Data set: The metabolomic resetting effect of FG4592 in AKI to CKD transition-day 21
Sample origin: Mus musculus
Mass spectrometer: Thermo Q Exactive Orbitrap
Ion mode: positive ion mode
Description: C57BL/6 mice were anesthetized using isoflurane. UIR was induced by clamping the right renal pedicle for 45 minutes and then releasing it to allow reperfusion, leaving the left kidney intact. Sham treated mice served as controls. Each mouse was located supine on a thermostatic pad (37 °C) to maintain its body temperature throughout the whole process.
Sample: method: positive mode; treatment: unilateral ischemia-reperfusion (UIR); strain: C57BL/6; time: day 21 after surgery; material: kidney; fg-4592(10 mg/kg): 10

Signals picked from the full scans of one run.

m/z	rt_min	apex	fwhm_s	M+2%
456.8	6.89	3.0e6	5	-
574.3	6.89	2.6e6	5	-
456.6	6.89	2.5e6	5	-
574.9	6.89	2.2e6	5	-
114.1	6.89	1.5e6	26	-
264.2	6.89	8.6e5	6	-
197.1	6.89	7.3e5	6	-
479.1	6.89	5.1e5	11	-
570.5	6.89	4.9e5	8	-
718.1	6.89	4.9e5	8	-
151.1	6.89	4.7e5	12	-
132.1	6.89	4.3e5	43	-
151.1	6.89	3.8e5	8	-
717.6	6.89	3.8e5	6	-
527.4	6.89	3.6e5	5	-
169.1	6.89	2.0e5	16	-
226.1	6.89	2.0e5	5	-
175.1	6.91	4.1e6	6	-
83.1	6.91	3.4e6	18	-
128.1	6.91	8.5e5	19	-
120.1	6.91	6.5e5	14	-
144.1	6.91	5.9e5	14	-
628.3	6.91	4.2e5	5	-
283.2	6.91	3.8e5	8	-
133.1	6.91	3.4e5	19	-
735.3	6.91	2.6e5	8	-
174.1	6.91	2.6e5	11	-
119.1	6.94	2.9e5	18	-
152.1	6.94	2.9e5	27	-
302.1	6.94	2.1e5	129	-
208.1	6.94	2.0e5	6	-
144.1	6.97	7.4e5	6	-
205.1	6.97	3.4e5	6	-
594.4	6.97	2.4e5	12	-
225.1	6.97	2.1e5	17	-
182.1	6.97	2.1e5	20	-
171.1	6.99	2.0e6	9	4
158.1	6.99	1.5e6	8	-
263.7	6.99	1.4e6	8	-
263.9	6.99	9.5e5	6	-
244.2	6.99	8.5e5	11	-
199.2	6.99	6.2e5	51	-
526.4	6.99	4.9e5	8	-
351.2	6.99	4.6e5	6	-
156.1	6.99	4.1e5	21	-
526.9	6.99	3.7e5	8	-
325.2	6.99	3.5e5	14	-
305.1	6.99	2.4e5	8	-
205.1	7.02	2.2e6	9	-
158.1	7.02	1.7e6	6	-
759.4	7.02	1.2e6	6	-
290.2	7.02	9.1e5	6	-
224.1	7.02	6.9e5	16	-
281.1	7.02	5.7e5	6	-
188.1	7.02	3.4e5	17	-
231.2	7.02	3.4e5	8	-
155.1	7.02	2.5e5	11	-
190.0	7.04	3.8e6	11	7
759.0	7.04	1.6e6	6	-
123.1	7.04	1.4e6	11	-
759.2	7.04	1.3e6	6	-
948.2	7.04	7.1e5	8	-
758.6	7.04	6.0e5	8	-
151.1	7.04	4.0e5	8	-
585.0	7.04	3.1e5	6	-
133.1	7.04	2.9e5	13	-
701.8	7.04	2.7e5	8	-
585.3	7.04	2.3e5	12	-
117.1	7.04	2.2e5	8	-
584.8	7.04	2.2e5	9	-
200.0	7.07	1.2e6	169	-
119.1	7.07	2.9e5	39	-
344.2	7.07	2.7e5	8	-
110.5	7.07	2.4e5	19	-
144.1	7.10	5.7e5	11	-
127.1	7.10	5.7e5	6	-
222.1	7.10	2.0e5	25	-
457.1	7.12	1.5e6	6	-
170.0	7.12	1.2e6	344	-
468.2	7.12	1.0e6	5	-
144.1	7.12	9.2e5	12	-
411.2	7.12	5.4e5	6	-
181.1	7.12	4.8e5	6	-
228.1	7.12	4.8e5	8	-
99.5	7.12	4.0e5	16	-
222.1	7.12	4.0e5	11	-
172.1	7.12	3.3e5	22	-
237.2	7.12	3.0e5	14	-
112.1	7.12	2.8e5	16	-
702.4	7.12	2.0e5	11	-
205.1	7.15	2.2e6	11	-
468.6	7.15	7.4e5	6	-
172.1	7.15	6.2e5	6	-
251.1	7.15	5.0e5	8	-
154.1	7.15	4.6e5	6	-
298.2	7.15	3.2e5	6	-
119.1	7.15	3.0e5	42	-
99.1	7.15	2.4e5	15	-
169.1	7.15	2.2e5	9	-
115.1	7.15	2.1e5	19	-
